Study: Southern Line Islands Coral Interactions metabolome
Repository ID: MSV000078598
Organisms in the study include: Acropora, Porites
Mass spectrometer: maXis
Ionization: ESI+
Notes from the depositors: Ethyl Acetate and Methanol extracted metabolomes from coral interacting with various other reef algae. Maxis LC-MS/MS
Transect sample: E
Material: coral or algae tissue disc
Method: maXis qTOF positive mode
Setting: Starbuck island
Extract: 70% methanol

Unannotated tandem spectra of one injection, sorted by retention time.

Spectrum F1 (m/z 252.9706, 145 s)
(103.056 32)
(134.943 39)
(138.962 30)
(140.916 44)
(156.969 34)
(166.904 28)
(167.921 36)
(168.975 28)
(176.895 37)
(178.905 31)
(181.912 37)
(198.926 92)
(199.925 32)
(200.930 34)
(216.931 47)
(222.928 34)
(234.942 100)
(235.958 38)

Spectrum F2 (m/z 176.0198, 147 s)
(108.999 16)
(114.145 19)
(115.973 23)
(116.928 17)
(116.973 21)
(120.953 21)
(122.944 16)
(132.995 13)
(138.952 39)
(140.952 14)
(146.960 10)
(156.962 100)
(158.968 18)
(159.031 9)
(166.957 20)

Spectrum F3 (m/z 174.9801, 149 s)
(55.940 16)
(88.952 23)
(97.005 15)
(100.956 20)
(106.991 20)
(116.933 26)
(116.978 19)
(121.951 18)
(122.946 25)
(124.970 24)
(137.965 26)
(138.948 100)
(139.952 33)
(140.959 31)
(156.961 59)
(157.965 22)
(158.969 32)
(161.103 19)

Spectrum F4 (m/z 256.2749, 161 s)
(109.990 50)
(117.960 25)
(155.924 28)
(167.919 72)
(200.925 34)
(212.124 36)
(217.929 100)
(234.940 38)
(235.946 38)
(240.285 31)
(250.870 28)
(252.971 37)

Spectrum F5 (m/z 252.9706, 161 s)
(116.931 19)
(147.114 16)
(155.983 20)
(158.928 16)
(164.969 16)
(165.921 22)
(176.927 14)
(194.932 20)
(198.927 51)
(200.946 23)
(208.921 16)
(215.953 26)
(216.940 40)
(222.896 21)
(234.852 19)
(234.951 100)
(235.931 18)
(237.875 19)

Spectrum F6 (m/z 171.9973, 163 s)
(90.974 16)
(97.952 41)
(116.930 100)
(120.957 35)
(128.948 28)
(136.961 35)
(138.950 40)
(138.965 41)
(152.948 32)
(156.962 77)

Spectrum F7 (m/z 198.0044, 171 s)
(45.041 13)
(116.922 13)
(116.983 21)
(120.942 14)
(120.960 14)
(122.103 16)
(122.942 18)
(125.003 20)
(138.950 61)
(138.984 20)
(139.947 27)
(140.947 16)
(140.960 16)
(156.962 100)
(168.973 17)
(170.966 13)
(174.970 65)
(176.979 14)

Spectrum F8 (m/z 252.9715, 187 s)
(136.917 26)
(137.094 23)
(146.974 20)
(168.929 23)
(171.117 25)
(178.929 19)
(179.931 25)
(183.915 18)
(196.815 15)
(198.931 100)
(200.941 25)
(208.924 15)
(216.931 51)
(217.936 38)
(230.906 22)
(234.940 40)
(236.943 19)
(240.844 26)

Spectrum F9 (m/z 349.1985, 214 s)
(129.022 76)
(136.061 68)
(149.122 85)
(176.110 68)
(183.163 71)
(230.919 80)
(254.909 58)
(260.160 66)
(263.946 63)
(278.900 71)
(282.154 58)
(297.005 73)
(299.914 66)
(300.900 76)
(307.356 100)
(309.362 80)
(329.881 66)
(347.205 58)

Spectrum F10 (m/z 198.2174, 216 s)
(67.972 29)
(85.945 28)
(95.086 38)
(109.099 41)
(118.923 33)
(120.953 92)
(131.047 36)
(132.899 34)
(138.950 79)
(138.967 32)
(140.959 60)
(156.960 60)
(156.997 26)
(158.967 100)
(168.965 39)
(174.975 39)
(176.988 51)
(177.987 29)

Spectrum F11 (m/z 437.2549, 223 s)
(148.075 78)
(221.120 60)
(225.166 57)
(246.964 100)
(250.877 57)
(251.123 60)
(257.835 75)
(262.058 73)
(316.882 63)
(342.814 72)
(345.013 58)
(366.862 70)
(370.871 67)
(376.037 77)
(378.875 58)
(402.856 68)
(416.813 90)
(423.005 72)

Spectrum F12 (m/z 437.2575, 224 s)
(123.119 82)
(132.961 85)
(164.918 80)
(254.062 82)
(261.086 68)
(293.159 76)
(296.117 78)
(300.845 94)
(314.329 85)
(317.907 68)
(321.112 78)
(324.926 76)
(328.996 100)
(342.843 83)
(351.973 72)
(368.892 89)
(388.874 74)
(396.874 93)

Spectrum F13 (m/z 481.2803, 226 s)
(181.076 81)
(204.102 56)
(220.877 85)
(290.130 81)
(292.869 67)
(292.991 85)
(318.844 65)
(322.172 85)
(355.870 77)
(360.862 88)
(379.863 90)
(390.115 100)
(395.226 62)
(418.770 92)
(423.041 81)
(430.186 90)
(431.202 83)
(460.811 58)

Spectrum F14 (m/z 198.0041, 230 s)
(106.995 64)
(110.066 29)
(116.980 28)
(120.953 33)
(133.099 26)
(134.988 27)
(138.953 100)
(139.949 27)
(139.962 30)
(140.947 30)
(140.964 57)
(152.963 26)
(156.964 59)
(174.976 45)
(176.983 52)
(178.907 26)
(184.174 32)
(192.982 39)

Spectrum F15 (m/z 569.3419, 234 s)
(127.070 88)
(318.102 55)
(327.788 49)
(354.835 100)
(357.856 57)
(376.914 98)
(417.472 61)
(418.778 65)
(423.037 51)
(428.833 63)
(430.872 57)
(444.823 80)
(454.807 80)
(456.825 57)
(472.831 55)
(478.395 55)
(521.577 69)
(535.271 76)

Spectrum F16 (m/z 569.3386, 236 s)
(239.875 67)
(327.856 77)
(366.804 70)
(368.151 72)
(388.878 74)
(406.785 84)
(406.930 86)
(410.333 67)
(424.886 65)
(429.312 37)
(452.221 93)
(454.663 46)
(455.181 30)
(474.238 63)
(489.777 100)
(492.821 72)
(518.478 30)

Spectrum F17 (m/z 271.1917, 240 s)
(107.090 19)
(109.028 19)
(113.988 23)
(121.135 20)
(135.083 24)
(140.917 20)
(166.065 19)
(171.104 22)
(184.116 20)
(185.118 100)
(196.112 19)
(198.127 58)
(199.125 21)
(214.120 25)
(215.021 21)
(222.935 19)
(225.961 26)
(226.161 23)

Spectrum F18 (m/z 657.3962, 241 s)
(69.995 86)
(209.117 61)
(249.039 100)
(258.916 74)
(328.239 70)
(388.902 47)
(432.170 82)
(447.253 46)
(464.172 53)
(487.331 82)
(488.769 74)
(505.449 54)
(540.858 56)
(544.419 96)
(554.730 98)
(579.744 47)
(606.475 77)
(619.608 65)

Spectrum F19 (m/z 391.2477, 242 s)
(116.989 34)
(129.052 32)
(144.067 28)
(149.022 100)
(167.036 29)
(176.073 34)
(192.088 29)
(212.028 29)
(299.900 30)
(321.134 32)
(327.893 28)
(337.890 43)
(348.895 30)
(357.024 32)
(363.845 34)
(389.133 34)
(389.179 32)
(389.250 30)

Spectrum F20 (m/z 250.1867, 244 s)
(64.925 38)
(91.050 46)
(101.064 47)
(118.945 42)
(133.005 21)
(164.971 43)
(173.930 36)
(189.148 35)
(189.909 16)
(195.911 39)
(198.925 28)
(216.937 39)
(230.934 25)
(234.935 100)
(234.956 35)
(238.932 28)
(239.058 41)

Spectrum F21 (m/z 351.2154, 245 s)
(143.044 88)
(193.063 68)
(196.962 78)
(209.938 78)
(233.074 68)
(240.911 75)
(241.078 68)
(246.889 70)
(253.132 100)
(258.986 100)
(268.994 85)
(289.167 87)
(293.925 97)
(297.856 68)
(298.911 83)
(318.176 80)
(329.895 83)
(332.321 75)

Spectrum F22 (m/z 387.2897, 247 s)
(160.069 3)
(165.094 4)
(178.119 28)
(179.123 5)
(192.883 3)
(205.130 100)
(206.135 18)
(207.078 3)
(209.108 3)
(217.066 4)
(223.142 3)
(236.915 4)
(268.062 3)
(305.861 4)
(311.172 4)
(324.190 3)
(349.374 4)
(355.240 4)

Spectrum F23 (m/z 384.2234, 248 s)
(79.110 6)
(178.118 16)
(183.146 14)
(205.130 100)
(206.132 9)
(219.141 7)
(226.063 6)
(235.066 6)
(260.167 6)
(265.082 5)
(270.928 6)
(272.098 5)
(272.861 5)
(292.876 7)
(300.911 5)
(328.945 5)
(337.867 6)
(368.242 5)

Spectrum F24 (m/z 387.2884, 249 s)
(105.003 7)
(122.072 8)
(178.119 28)
(178.144 8)
(179.120 7)
(182.103 7)
(188.122 10)
(205.129 100)
(206.132 14)
(207.133 7)
(208.130 7)
(236.845 9)
(310.960 8)
(319.893 8)
(327.218 8)
(331.861 10)
(339.885 7)
(385.223 7)

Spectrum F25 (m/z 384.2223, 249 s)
(183.147 31)
(205.129 100)
(215.131 20)
(218.075 16)
(222.064 19)
(231.106 17)
(253.034 16)
(261.935 17)
(267.082 16)
(267.254 16)
(318.854 16)
(332.379 16)
(341.855 19)
(350.890 24)
(352.330 19)
(353.190 18)
(367.368 20)
(381.237 19)

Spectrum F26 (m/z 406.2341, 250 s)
(202.105 62)
(252.920 62)
(254.062 100)
(261.124 68)
(268.995 65)
(276.112 67)
(293.097 64)
(314.159 78)
(314.918 83)
(320.110 70)
(321.023 64)
(321.199 77)
(326.193 80)
(338.394 64)
(345.150 77)
(392.244 74)
(403.211 74)
(403.711 64)

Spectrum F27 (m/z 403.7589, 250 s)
(144.076 81)
(151.056 81)
(155.099 78)
(254.078 61)
(274.111 67)
(276.900 63)
(293.206 66)
(303.835 64)
(315.876 67)
(316.857 67)
(317.186 87)
(323.019 61)
(337.008 100)
(356.914 63)
(365.840 67)
(369.204 69)
(374.148 63)
(381.195 69)

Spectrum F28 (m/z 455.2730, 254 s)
(108.031 41)
(121.064 40)
(130.052 49)
(168.092 37)
(193.085 41)
(198.125 45)
(207.052 40)
(223.169 39)
(266.193 100)
(274.853 38)
(310.915 50)
(314.851 48)
(321.951 47)
(330.380 41)
(342.334 48)
(355.870 46)
(410.155 42)
(418.216 52)

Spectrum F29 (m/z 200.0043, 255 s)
(91.035 37)
(116.931 39)
(120.951 35)
(124.945 37)
(132.945 46)
(136.994 46)
(138.952 100)
(138.960 70)
(140.960 74)
(154.824 35)
(156.958 74)
(156.978 88)
(157.976 33)
(158.965 36)
(174.972 83)
(176.985 38)
(177.897 34)
(185.077 39)

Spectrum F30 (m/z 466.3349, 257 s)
(130.051 27)
(135.076 28)
(158.079 43)
(184.104 27)
(206.049 27)
(207.099 30)
(223.148 41)
(227.143 29)
(227.179 31)
(237.167 60)
(320.246 30)
(337.250 98)
(363.344 28)
(364.149 29)
(387.862 29)
(396.181 33)
(412.282 100)
(413.295 28)

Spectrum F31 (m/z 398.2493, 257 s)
(120.057 39)
(135.864 37)
(146.059 46)
(150.070 39)
(158.061 42)
(158.094 42)
(170.997 37)
(180.070 38)
(185.113 44)
(231.086 63)
(276.894 40)
(283.855 38)
(286.929 37)
(292.876 45)
(297.138 54)
(366.201 100)
(367.186 40)
(385.131 41)

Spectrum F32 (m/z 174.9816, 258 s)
(92.900 36)
(96.941 49)
(105.107 22)
(106.964 56)
(115.969 34)
(122.949 30)
(128.062 38)
(130.954 36)
(134.940 42)
(136.946 57)
(138.948 88)
(139.014 32)
(146.086 56)
(150.016 39)
(152.066 54)
(156.964 100)
(158.956 49)
(166.959 44)

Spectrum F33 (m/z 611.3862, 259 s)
(237.118 100)
(337.148 65)
(348.197 75)
(361.158 65)
(361.889 82)
(427.887 64)
(429.840 96)
(439.438 67)
(452.815 62)
(463.936 71)
(478.766 62)
(482.891 85)
(491.206 62)
(504.269 73)
(506.865 89)
(560.234 82)
(592.305 80)
(609.494 65)

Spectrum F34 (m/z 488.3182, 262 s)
(130.048 100)
(158.059 84)
(175.137 73)
(204.082 67)
(230.121 69)
(256.899 88)
(334.164 75)
(361.105 82)
(361.873 64)
(413.274 63)
(420.385 61)
(425.949 63)
(428.843 67)
(432.849 87)
(439.216 70)
(452.238 64)
(457.255 84)
(470.328 73)

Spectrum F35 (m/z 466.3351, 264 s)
(143.087 27)
(147.114 37)
(158.081 49)
(159.118 50)
(187.117 27)
(188.112 28)
(209.129 34)
(211.161 35)
(227.149 46)
(241.192 34)
(243.170 37)
(245.191 31)
(282.843 28)
(319.241 45)
(338.259 38)
(350.819 33)
(412.283 100)
(413.285 82)

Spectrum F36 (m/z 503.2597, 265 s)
(130.046 100)
(189.115 32)
(219.047 34)
(286.120 37)
(286.190 35)
(312.198 32)
(325.166 39)
(342.167 66)
(342.349 41)
(343.329 35)
(368.877 34)
(369.902 34)
(375.197 39)
(390.335 34)
(469.189 33)
(471.226 34)
(475.246 33)
(501.755 39)

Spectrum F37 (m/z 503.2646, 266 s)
(51.079 25)
(105.056 25)
(130.049 100)
(131.049 28)
(166.838 28)
(167.105 28)
(200.098 26)
(262.932 25)
(263.920 27)
(342.157 28)
(347.198 24)
(349.866 30)
(358.673 25)
(364.996 25)
(460.406 25)
(472.182 33)
(474.212 28)
(500.267 33)

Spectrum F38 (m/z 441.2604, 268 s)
(114.103 49)
(130.047 39)
(136.071 44)
(147.869 53)
(225.109 40)
(237.032 44)
(255.138 38)
(266.187 62)
(266.206 46)
(267.192 70)
(288.100 44)
(294.177 59)
(297.901 39)
(313.200 100)
(324.158 39)
(329.126 46)
(333.881 43)
(424.216 63)

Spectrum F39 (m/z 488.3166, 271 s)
(130.044 60)
(164.915 48)
(183.112 52)
(195.046 67)
(256.134 58)
(277.145 50)
(330.190 53)
(334.393 54)
(360.249 89)
(388.791 51)
(397.489 57)
(406.901 52)
(425.238 50)
(426.187 60)
(470.289 100)
(472.259 49)
(485.390 54)
(486.351 52)

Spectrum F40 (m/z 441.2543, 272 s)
(114.107 26)
(130.045 28)
(143.909 23)
(155.078 31)
(160.984 25)
(183.101 23)
(184.126 28)
(240.137 23)
(266.192 100)
(273.180 27)
(292.188 24)
(311.133 26)
(312.196 41)
(314.209 43)
(338.837 24)
(381.273 29)
(409.736 30)
(422.460 24)

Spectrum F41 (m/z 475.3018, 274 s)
(126.053 36)
(130.050 68)
(155.844 39)
(169.048 39)
(204.096 40)
(238.877 37)
(289.106 36)
(314.205 82)
(316.825 44)
(342.143 37)
(346.235 54)
(347.237 61)
(389.796 41)
(422.971 45)
(426.873 45)
(433.246 64)
(443.251 100)
(458.259 38)

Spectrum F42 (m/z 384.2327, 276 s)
(130.938 25)
(135.116 27)
(144.045 28)
(176.142 25)
(182.111 26)
(196.078 32)
(198.132 26)
(217.072 100)
(218.077 34)
(230.075 27)
(231.085 45)
(232.092 23)
(238.889 27)
(255.116 25)
(270.879 26)
(299.149 30)
(324.216 30)
(338.209 24)

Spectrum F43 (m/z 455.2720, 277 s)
(130.048 50)
(159.066 25)
(197.119 16)
(198.127 29)
(226.122 22)
(266.190 72)
(294.182 46)
(294.210 12)
(295.191 32)
(311.168 14)
(326.168 27)
(326.212 100)
(327.213 19)
(338.076 12)
(378.206 19)
(423.231 22)
(424.218 16)
(438.222 15)

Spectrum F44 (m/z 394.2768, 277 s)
(124.066 31)
(151.093 38)
(157.089 37)
(172.125 32)
(178.081 39)
(183.063 35)
(202.125 33)
(215.114 31)
(225.032 32)
(226.168 36)
(231.086 100)
(245.097 31)
(280.133 37)
(281.904 33)
(289.913 31)
(294.978 31)
(310.119 33)
(366.208 67)

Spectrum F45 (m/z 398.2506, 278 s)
(70.975 14)
(108.090 13)
(136.080 14)
(231.088 100)
(232.090 20)
(251.183 13)
(256.902 14)
(263.080 19)
(296.132 19)
(298.143 24)
(301.294 14)
(308.163 13)
(338.203 18)
(340.224 17)
(358.828 13)
(366.206 79)
(368.224 21)
(382.194 13)

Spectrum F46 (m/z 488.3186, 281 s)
(117.073 59)
(138.051 52)
(144.065 54)
(201.099 54)
(216.905 57)
(258.858 63)
(283.111 54)
(292.178 53)
(297.228 64)
(328.225 56)
(332.108 69)
(341.128 58)
(351.013 54)
(360.214 100)
(421.826 52)
(449.120 55)
(470.279 55)
(472.311 52)

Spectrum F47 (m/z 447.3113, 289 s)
(121.854 55)
(130.051 100)
(152.078 60)
(188.166 55)
(198.062 60)
(212.092 53)
(213.052 61)
(236.132 55)
(252.857 53)
(256.102 53)
(263.038 57)
(278.196 56)
(298.066 57)
(299.060 60)
(313.063 64)
(316.230 59)
(343.086 55)
(373.086 77)

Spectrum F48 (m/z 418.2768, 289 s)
(105.074 30)
(142.134 30)
(175.031 56)
(181.068 31)
(225.091 30)
(231.090 44)
(238.069 31)
(251.111 62)
(270.113 30)
(284.160 49)
(300.113 41)
(312.161 33)
(359.435 33)
(366.197 31)
(367.304 35)
(386.232 100)
(387.239 36)
(400.246 36)

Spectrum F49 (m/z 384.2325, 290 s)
(140.136 30)
(145.106 28)
(200.115 28)
(201.107 41)
(217.071 76)
(218.078 40)
(231.092 100)
(232.102 42)
(241.125 28)
(242.079 41)
(264.911 38)
(286.103 54)
(300.970 27)
(306.220 28)
(326.212 40)
(338.211 41)
(352.181 68)
(366.211 32)

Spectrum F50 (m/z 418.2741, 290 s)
(179.057 19)
(187.100 23)
(191.044 19)
(230.085 20)
(233.107 24)
(251.118 19)
(260.096 18)
(277.102 19)
(277.146 19)
(313.373 19)
(337.169 21)
(361.385 19)
(362.176 18)
(368.226 49)
(369.230 34)
(386.227 100)
(387.233 30)
(388.158 25)

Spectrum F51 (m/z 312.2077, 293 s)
(100.109 31)
(123.119 30)
(131.081 50)
(133.087 31)
(147.068 30)
(159.067 100)
(160.079 46)
(161.075 43)
(172.079 32)
(173.046 35)
(185.090 31)
(187.108 32)
(188.041 31)
(197.083 32)
(198.117 30)
(235.136 32)
(236.147 32)
(294.926 35)

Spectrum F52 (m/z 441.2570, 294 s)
(109.099 53)
(120.090 28)
(130.051 68)
(130.085 36)
(159.063 59)
(163.082 29)
(183.128 32)
(209.049 31)
(225.115 32)
(234.026 29)
(239.120 28)
(266.159 29)
(266.191 90)
(288.113 46)
(294.184 49)
(312.193 100)
(378.214 43)
(379.223 45)

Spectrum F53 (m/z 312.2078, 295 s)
(107.083 16)
(117.897 18)
(125.014 20)
(130.065 22)
(145.098 18)
(147.119 18)
(159.068 100)
(160.070 34)
(171.105 17)
(184.076 16)
(186.089 19)
(196.128 15)
(198.086 29)
(204.144 15)
(226.120 34)
(228.096 20)
(229.110 18)
(295.904 16)

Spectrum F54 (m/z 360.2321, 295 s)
(110.926 64)
(135.118 60)
(159.063 83)
(176.069 85)
(193.110 99)
(194.078 89)
(206.046 61)
(210.105 60)
(228.137 95)
(236.098 91)
(240.100 63)
(256.127 67)
(296.162 63)
(296.203 100)
(298.219 71)
(301.242 64)
(328.205 62)
(329.227 82)

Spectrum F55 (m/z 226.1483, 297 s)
(84.958 44)
(99.968 37)
(101.068 41)
(107.085 40)
(116.967 37)
(135.959 51)
(137.057 44)
(138.965 60)
(149.054 41)
(149.901 39)
(150.961 47)
(158.058 41)
(161.973 44)
(163.026 40)
(164.961 43)
(177.104 41)
(184.967 100)
(198.124 43)

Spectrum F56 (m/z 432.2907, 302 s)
(105.075 20)
(161.058 20)
(167.151 20)
(228.112 21)
(234.072 20)
(234.115 18)
(286.120 20)
(313.201 22)
(317.095 20)
(326.247 23)
(342.062 18)
(368.217 56)
(373.198 18)
(374.172 21)
(375.208 19)
(400.243 100)
(401.247 23)
(402.179 20)

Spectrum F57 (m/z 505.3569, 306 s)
(181.046 79)
(204.110 89)
(232.066 72)
(249.111 74)
(252.076 77)
(308.069 74)
(311.147 81)
(314.894 70)
(361.218 75)
(374.226 100)
(386.221 79)
(391.281 82)
(400.769 86)
(409.245 75)
(442.128 74)
(454.233 74)
(455.184 84)
(486.267 93)

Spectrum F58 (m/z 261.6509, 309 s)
(75.039 66)
(93.067 64)
(101.062 70)
(101.854 70)
(123.041 74)
(126.987 66)
(128.982 67)
(131.001 66)
(143.094 74)
(144.988 71)
(156.006 66)
(174.087 100)
(179.001 67)
(205.081 67)
(232.133 64)
(244.945 80)
(249.115 86)
(253.971 66)

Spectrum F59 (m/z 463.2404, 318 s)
(95.086 40)
(130.046 40)
(227.144 42)
(231.070 40)
(266.099 51)
(267.104 55)
(291.963 40)
(305.906 50)
(316.889 39)
(318.123 42)
(326.215 52)
(337.253 39)
(388.265 44)
(397.214 48)
(400.190 39)
(419.227 100)
(428.285 45)
(433.292 55)

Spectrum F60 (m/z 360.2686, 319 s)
(106.987 25)
(121.023 25)
(131.071 39)
(147.049 24)
(147.112 26)
(148.043 25)
(155.095 25)
(159.066 67)
(181.108 25)
(190.126 24)
(193.106 34)
(195.134 28)
(226.123 36)
(252.114 25)
(256.131 100)
(296.204 40)
(300.163 34)
(328.224 48)
